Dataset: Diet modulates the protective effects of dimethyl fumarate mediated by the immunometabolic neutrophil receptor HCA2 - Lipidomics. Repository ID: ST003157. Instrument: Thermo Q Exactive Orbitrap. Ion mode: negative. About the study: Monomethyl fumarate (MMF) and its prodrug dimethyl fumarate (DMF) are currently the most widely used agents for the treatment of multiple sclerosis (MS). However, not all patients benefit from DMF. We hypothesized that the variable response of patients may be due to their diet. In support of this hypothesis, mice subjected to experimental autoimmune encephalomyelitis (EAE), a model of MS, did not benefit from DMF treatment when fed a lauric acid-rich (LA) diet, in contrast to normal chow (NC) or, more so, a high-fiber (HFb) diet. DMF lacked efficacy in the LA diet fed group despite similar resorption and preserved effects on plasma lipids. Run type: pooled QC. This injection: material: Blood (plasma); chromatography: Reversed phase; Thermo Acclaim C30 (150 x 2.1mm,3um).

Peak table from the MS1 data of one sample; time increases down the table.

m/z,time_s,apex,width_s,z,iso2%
940.6714,997,8.4e4,19,-,-
1098.5467,997,6.6e4,10,1,-
953.6979,997,5.2e4,12,1,-
1302.5088,997,4.1e4,8,-,-
874.8679,997,4.1e4,29,-,-
896.6778,999,3.5e5,21,1,-
964.6638,999,6.7e4,16,-,-
1032.6512,999,3.8e4,10,-,-
688.6031,1001,4.8e5,13,1,32
715.6224,1001,3.9e5,10,1,-
648.3661,1001,1.2e5,40,-,-
782.6081,1004,2.6e5,13,1,-
755.4938,1004,2.3e5,11,1,-
876.6118,1004,2.0e5,13,1,-
914.6901,1004,1.4e5,17,1,-
734.5919,1004,1.3e5,11,-,-
784.5025,1004,1.1e5,13,-,-
882.7065,1004,1.1e5,11,-,-
472.8345,1004,1.0e5,113,-,-
540.8224,1004,7.8e4,79,-,-
962.6892,1004,7.2e4,17,-,-
476.7771,1004,4.6e4,48,-,-
1009.7450,1004,4.3e4,21,-,-
1674.3843,1007,7.5e5,13,1,63
1267.6150,1007,6.5e5,17,1,24
1742.3702,1007,6.2e5,13,1,53
765.5222,1007,5.8e5,13,1,-
1810.3568,1007,4.8e5,13,1,66
1141.5977,1007,4.4e5,17,1,26
1878.3434,1007,3.9e5,11,1,70
941.6972,1007,3.8e5,15,1,18
1403.5917,1007,3.1e5,23,1,21
710.6317,1007,2.9e5,9,-,-
1077.6713,1007,2.9e5,15,1,-
876.6806,1007,2.8e5,15,1,-
1946.3319,1007,2.7e5,13,1,53
2014.3202,1007,2.6e5,13,1,68
1009.6826,1007,2.5e5,15,1,-
914.7823,1007,2.4e5,11,1,-
985.6395,1007,2.3e5,17,1,50
1053.6270,1007,2.3e5,17,1,49
1121.6123,1007,2.1e5,15,1,40
903.7204,1007,1.9e5,15,1,-
1281.6332,1007,1.8e5,15,1,-
2082.3054,1007,1.7e5,13,1,64
1213.6477,1007,1.7e5,17,1,-
1163.5769,1007,1.5e5,15,1,-
1080.6425,1007,1.5e5,17,1,-
1189.6022,1007,1.5e5,17,-,-
2150.2918,1007,1.4e5,13,1,64
1349.6209,1007,1.4e5,23,1,-
1257.5898,1007,1.3e5,15,1,48
862.6573,1007,1.2e5,23,1,-
680.6199,1007,1.2e5,11,-,-
748.5427,1007,1.0e5,13,-,-
1241.5207,1007,9.1e4,15,-,-
1284.6034,1007,8.9e4,23,-,-
1057.6361,1007,8.8e4,15,-,-
1173.5343,1007,8.4e4,13,-,-
1359.5722,1007,8.1e4,17,-,-
989.6498,1007,7.7e4,13,-,-
944.5971,1007,7.6e4,13,-,-
1607.5553,1007,7.4e4,27,-,-
1175.6668,1007,7.1e4,11,-,-
1325.5757,1007,7.0e4,23,1,-
1938.3083,1007,6.8e4,11,-,-
486.8503,1007,6.8e4,113,-,-
1107.6814,1007,6.6e4,15,-,-
1461.5504,1007,6.4e4,21,-,-
1193.6121,1007,6.3e4,13,-,-
1352.5940,1007,5.9e4,23,-,-
971.7071,1007,5.9e4,13,-,-
700.4776,1007,5.8e4,25,1,-
1108.8838,1007,5.7e4,17,-,-
2287.2567,1007,5.7e4,17,-,-
1529.5344,1007,5.6e4,27,-,-
326.9038,1007,5.0e4,48,-,-
1261.5958,1007,4.8e4,17,-,-
1073.6097,1010,5.1e5,15,1,24
1335.6033,1010,4.2e5,21,1,23
1209.5848,1010,3.2e5,15,1,28
917.6509,1010,3.1e5,15,1,37
1027.6046,1010,2.9e5,15,1,-
1019.6379,1010,2.8e5,15,1,-
1277.5699,1010,2.8e5,15,1,29
859.6063,1010,2.6e5,15,-,-
1145.6592,1010,2.3e5,15,1,-
686.4263,1010,2.2e5,21,1,-
850.6673,1010,2.1e5,19,1,32
1471.5808,1010,2.0e5,25,1,26
745.6132,1010,2.0e5,15,-,-
959.6165,1010,1.9e5,17,1,-
859.7621,1010,1.8e5,13,-,-
944.6695,1010,1.7e5,15,1,-
658.3942,1010,1.7e5,21,1,-
1345.5575,1010,1.6e5,17,1,31
1095.5920,1010,1.4e5,17,1,-
1012.6567,1010,1.4e5,15,1,-
1148.6285,1010,1.3e5,17,1,-
714.4570,1010,1.3e5,21,1,-
1223.5986,1010,1.2e5,13,1,-
1155.6125,1010,1.2e5,15,1,-
1417.6097,1010,1.1e5,25,1,-
1087.6233,1010,1.1e5,15,-,-
2218.2779,1010,1.1e5,19,1,-
1216.6166,1010,1.0e5,15,-,-
708.6517,1010,1.0e5,13,-,-
1413.5449,1010,9.8e4,19,1,-
2025.2720,1010,9.6e4,11,-,-
1291.5864,1010,9.5e4,15,1,-
1231.5655,1010,9.5e4,17,1,59
832.6095,1010,9.3e4,49,1,-
1039.6932,1010,8.5e4,15,-,-
1004.6203,1010,8.2e4,17,-,-
1299.5540,1010,7.8e4,15,-,-
800.6178,1010,7.4e4,13,-,-
1072.6091,1010,7.4e4,13,-,-
1481.5347,1010,7.3e4,21,1,-
1010.8278,1010,7.2e4,12,-,-
742.4893,1010,7.1e4,21,-,-
700.4415,1010,6.9e4,21,-,-
1393.5645,1010,6.5e4,25,-,-
678.3959,1010,6.5e4,43,-,-
649.3685,1010,6.1e4,30,-,-
438.0985,1010,6.0e4,17,-,-
1355.5183,1010,5.7e4,15,-,-
1621.5680,1010,5.6e4,29,-,-
2028.3246,1010,5.5e4,15,-,-
672.4099,1010,5.2e4,19,-,-
1106.5476,1010,4.8e4,11,-,-
1131.5740,1010,4.3e4,9,-,-
1395.5625,1010,4.2e4,17,-,-
770.5197,1010,4.2e4,13,-,-
682.6368,1012,2.7e5,17,1,-
676.3981,1012,1.5e5,62,-,-
1539.5686,1012,1.3e5,27,1,-
1189.7658,1012,1.3e5,18,1,-
1485.5956,1012,8.5e4,23,-,-
1549.5242,1012,4.9e4,21,-,-
732.4606,1012,4.7e4,27,-,-
1427.5629,1012,4.6e4,21,-,-
1199.5590,1012,4.1e4,21,-,-
1435.5340,1012,3.7e4,13,-,-
888.6714,1014,2.4e5,23,1,18
1740.3691,1014,1.4e5,17,1,-
771.6412,1014,1.0e5,10,-,-
778.5781,1014,9.8e4,10,-,-
1008.7419,1014,7.2e4,23,-,-
1191.5988,1014,5.5e4,23,-,-
1554.5846,1014,4.3e4,22,-,-
706.4262,1014,4.1e4,29,-,-
828.5792,1014,3.5e4,29,-,-
900.7173,1016,3.6e5,12,1,-
910.6097,1016,3.4e5,8,1,-
978.5975,1016,3.1e5,8,1,21
870.7051,1016,2.7e5,12,1,-
1104.8685,1016,2.0e5,7,-,-
1046.5849,1016,1.6e5,7,1,-
1671.3795,1016,1.4e5,8,1,-
1808.3568,1016,1.1e5,7,-,-
1875.3394,1016,1.0e5,6,1,-
1944.3333,1016,9.0e4,6,-,-
956.6134,1016,8.1e4,7,-,-
955.6072,1016,7.9e4,7,-,-
1092.5878,1016,7.7e4,7,-,-
972.5903,1016,7.5e4,10,-,-
1024.6009,1016,7.3e4,7,-,-
974.5887,1016,6.4e4,10,-,-
1250.5458,1016,5.1e4,7,-,-
857.7797,1016,4.9e4,10,-,-
784.6245,1019,4.6e5,12,1,15
992.6659,1019,4.3e5,12,1,23
1060.6518,1019,1.4e5,10,-,-
1171.7831,1019,1.3e5,10,1,-
1114.5726,1019,1.3e5,7,1,33
1182.5594,1019,1.0e5,7,-,-
852.6130,1019,1.0e5,10,-,-
888.7167,1019,7.4e4,12,1,-
2012.3162,1019,5.7e4,7,-,-
705.4328,1019,5.5e4,43,-,-
646.6166,1020,5.1e5,10,1,-
984.7439,1020,8.2e4,17,-,-
1128.6411,1020,7.9e4,10,-,-
1553.5829,1020,7.0e4,25,-,-
878.6717,1020,4.3e4,12,-,-
1675.5447,1020,4.0e4,15,-,-
976.5907,1020,3.8e4,7,-,-
509.4961,1020,3.7e4,77,-,-
982.6364,1020,3.5e4,8,-,-
648.6324,1022,7.4e5,11,1,11
938.6910,1022,3.8e5,18,1,23
711.6287,1022,3.8e5,9,-,-
684.6115,1022,2.9e5,9,-,-
709.6127,1022,2.6e5,11,1,-
682.5937,1022,2.2e5,11,-,-
686.6075,1022,1.2e5,9,1,-
1006.6794,1022,9.1e4,16,1,-
1074.6659,1022,4.7e4,12,-,-
1689.5665,1022,3.4e4,10,-,-
976.7411,1024,7.4e4,11,1,-
780.5964,1027,1.4e5,9,1,18
998.7634,1027,9.2e4,14,1,21
1147.7853,1027,8.1e4,11,1,-
738.6666,1027,6.2e4,14,-,-
1066.7512,1027,3.4e4,11,-,-
1002.7575,1029,5.5e4,16,1,24
692.6598,1029,5.0e4,10,1,-
622.6180,1031,6.0e5,10,1,11
685.6146,1031,4.3e5,10,1,10
658.5955,1031,3.1e5,9,1,32
767.5420,1031,5.6e4,9,1,-
834.6451,1031,5.3e4,14,1,-
671.5990,1031,5.1e4,9,-,-
706.6402,1033,1.9e5,9,1,-
810.6434,1033,1.5e5,12,1,16
660.6341,1033,1.1e5,9,1,-
723.6305,1033,7.5e4,9,1,-
696.6117,1033,5.9e4,9,-,-
757.5130,1033,4.1e4,7,1,-
648.3676,1035,1.1e5,22,-,-
844.6479,1035,5.4e4,20,1,-
650.3649,1035,4.8e4,32,-,-
772.6268,1035,3.8e4,11,1,-
704.4308,1036,7.7e4,22,-,-
891.5479,1036,6.9e4,10,1,-
952.7430,1036,4.8e4,12,1,-
690.8142,1036,4.4e4,130,-,-
914.6901,1038,4.7e5,17,1,19
1050.6654,1038,5.1e4,17,1,-
555.4802,1040,9.4e4,10,1,-
982.6776,1040,8.6e4,17,1,-
881.5198,1040,5.4e4,10,1,68
863.7168,1040,5.3e4,14,-,-
729.6391,1041,7.2e5,10,1,12
984.7463,1041,4.7e5,12,1,-
677.5537,1041,3.1e5,10,1,16
858.7108,1041,1.2e5,9,-,-
1052.7330,1041,9.3e4,10,1,-
756.6750,1041,8.4e4,12,1,-
756.5938,1041,7.7e4,10,1,-
726.6634,1041,5.5e4,10,-,-
960.8296,1041,5.1e4,10,1,38
765.5603,1041,5.0e4,10,-,-
1186.6410,1041,3.5e4,17,1,-
769.5107,1043,1.2e5,10,1,43
780.6362,1043,1.2e5,10,1,-
794.5560,1043,5.9e4,12,-,-
1120.7186,1043,5.4e4,10,1,-
828.5471,1043,5.3e4,8,1,108
766.5669,1043,5.2e4,8,-,-
978.7587,1043,4.4e4,15,1,-
1118.6536,1043,3.6e4,20,1,-
779.5398,1045,1.9e5,10,1,18
762.5292,1045,8.8e4,11,1,-
796.5223,1045,8.6e4,11,1,95
928.8001,1045,4.6e4,10,1,-
812.7010,1045,4.0e4,10,-,-
1010.7626,1046,2.4e5,15,1,-
724.6495,1046,1.1e5,10,1,-
748.6109,1046,7.1e4,6,1,-
664.6284,1046,6.8e4,14,1,-
794.5956,1046,4.9e4,11,1,-
762.5614,1046,4.6e4,8,1,70
1078.7493,1046,4.3e4,15,1,-
716.5419,1046,4.2e4,10,1,-
714.5442,1046,4.0e4,10,-,-
1165.7727,1046,3.9e4,22,1,-
710.6344,1048,3.5e4,25,-,-
941.7004,1050,2.3e5,17,1,18
1077.6754,1050,9.2e4,17,1,17
813.6905,1050,8.4e4,17,1,-
1028.7759,1050,3.6e4,15,1,-
696.6536,1050,3.4e4,12,-,-
784.6278,1051,1.2e5,15,1,-
1009.6880,1051,1.2e5,17,1,19
836.6596,1051,4.8e4,13,1,-
870.7103,1053,3.7e5,10,1,16
824.7046,1053,1.2e5,10,1,-
887.6962,1053,3.6e4,10,-,-
949.8741,1055,4.6e4,9,-,-
1191.7894,1057,7.0e4,21,1,28
960.7512,1060,6.3e5,14,1,21
986.7662,1060,3.6e5,15,1,-
1028.7376,1060,1.1e5,10,1,27
678.6466,1060,1.1e5,12,1,-
1123.7889,1060,1.1e5,22,1,29
472.8369,1060,1.0e5,17,-,-
812.6609,1060,8.0e4,14,1,-
540.8239,1060,7.7e4,37,-,-
378.1560,1060,6.8e4,14,-,-
486.8527,1060,6.7e4,17,-,-
676.8001,1060,6.5e4,37,-,-
1054.7514,1060,6.4e4,14,1,-
1096.7249,1060,5.7e4,12,1,-
554.8398,1060,5.6e4,37,-,-
622.8281,1060,4.7e4,37,-,-
1164.7145,1060,4.6e4,10,1,-
438.1014,1060,4.6e4,14,-,-
336.8609,1060,4.2e4,15,-,-
1009.7563,1060,3.5e4,12,-,-
766.6999,1060,3.5e4,10,-,-
476.7785,1060,3.4e4,38,-,-
428.0724,1060,3.4e4,14,-,-
1060.7788,1062,3.5e4,20,1,-
901.7158,1062,3.4e4,58,-,-
834.6467,1064,7.8e4,11,1,-
1048.7687,1064,6.3e4,16,1,-
982.8007,1067,1.1e5,8,1,21
726.2907,1067,5.4e4,13,1,-
716.2615,1067,4.7e4,11,1,-
1009.8055,1067,3.8e4,17,-,-
636.6348,1069,4.4e5,10,1,-
786.6441,1069,2.4e5,17,1,12
699.6308,1069,2.4e5,12,1,11
672.6120,1069,2.3e5,10,1,32
652.6300,1069,1.2e5,10,1,-
720.6569,1069,7.4e4,10,1,-
1149.8047,1069,6.7e4,25,1,-
854.6338,1069,4.4e4,17,1,-
771.5285,1069,4.1e4,15,-,-
674.6505,1069,3.6e4,10,-,-
669.6205,1069,3.5e4,10,1,-
936.7482,1070,5.5e4,14,1,-
1036.7793,1073,5.6e4,38,1,-
666.6451,1073,4.5e4,12,1,-
736.6864,1074,4.0e4,11,-,-
680.6593,1076,2.4e5,10,1,9
716.6362,1076,8.3e4,10,1,-
743.6557,1076,4.7e4,13,1,-
810.6428,1076,3.7e4,14,-,-
1024.7681,1076,3.4e4,16,1,-
726.6652,1079,2.2e5,15,1,12
874.6937,1079,1.6e5,23,1,16
836.6575,1079,1.3e5,12,1,18
894.4890,1079,6.8e4,10,1,-
1244.0508,1079,5.4e4,10,1,-
963.7672,1079,5.1e4,18,-,-
690.8163,1079,5.1e4,37,-,-
632.7828,1079,4.6e4,19,-,-
758.8036,1079,4.2e4,37,-,-
793.5550,1081,6.2e5,12,1,16
783.5262,1081,4.4e5,12,1,38
708.6531,1081,2.1e5,12,1,26
762.6252,1081,2.1e5,10,1,-
810.5371,1081,2.0e5,16,1,106
738.6645,1081,1.8e5,10,1,-
1344.2752,1081,1.8e5,8,1,-
776.5444,1081,1.7e5,10,1,-
1334.2454,1081,1.5e5,8,1,84
942.8151,1081,1.1e5,10,1,36
924.7107,1081,9.7e4,17,1,18
776.5762,1081,9.5e4,10,1,77
728.5581,1081,9.2e4,10,1,94
808.6156,1081,9.2e4,10,1,-
773.4966,1081,7.4e4,8,1,57
807.5710,1081,7.3e4,10,1,-
1351.1834,1081,6.3e4,6,-,-
771.6646,1081,5.5e4,10,1,-
748.5560,1081,4.8e4,10,-,-
553.8060,1081,4.5e4,66,-,-
1004.7728,1083,1.4e5,10,1,-
1072.7597,1083,4.5e4,7,1,-
1074.7760,1083,3.6e4,28,1,-
884.7237,1085,1.3e5,10,1,-
838.7189,1085,3.7e4,8,1,-
974.7645,1085,3.6e4,19,1,-
887.7284,1086,1.1e5,18,1,-
890.6902,1086,1.0e5,20,1,18
812.6591,1088,6.9e4,12,1,21
859.6699,1088,6.3e4,7,1,-
1030.7938,1088,4.1e4,12,1,-
916.7084,1093,1.7e5,20,1,16
980.7771,1093,7.6e4,14,1,19
984.6968,1093,3.9e4,19,1,-
1012.7815,1097,4.4e5,12,1,-
1080.7686,1097,8.6e4,12,1,-
1148.7566,1097,4.1e4,12,1,-
1216.7418,1097,3.4e4,10,1,-
900.7133,1099,6.5e4,24,-,-
1011.7694,1099,4.4e4,18,-,-
650.6499,1101,6.9e5,12,1,11
713.6459,1101,4.8e5,11,1,12
686.6269,1101,4.6e5,11,1,33
1038.7958,1101,1.1e5,14,1,-
795.5748,1101,8.4e4,8,1,-
666.6452,1101,6.8e4,11,1,-
785.5443,1101,6.6e4,8,1,-
650.3666,1101,5.5e4,80,-,-
868.7455,1103,1.2e5,10,1,-
649.3719,1103,6.2e4,109,-,-
659.4011,1103,6.0e4,80,1,-
1136.9295,1103,5.6e4,46,1,42
1108.8976,1103,5.0e4,27,-,-
638.3403,1103,4.0e4,80,1,-
1165.9605,1103,4.0e4,43,1,-
672.4144,1103,3.8e4,80,-,-
885.7358,1103,3.8e4,14,-,-
1126.9028,1103,3.5e4,27,1,76
740.6823,1105,1.1e5,16,1,15
862.6149,1105,6.8e4,11,1,-
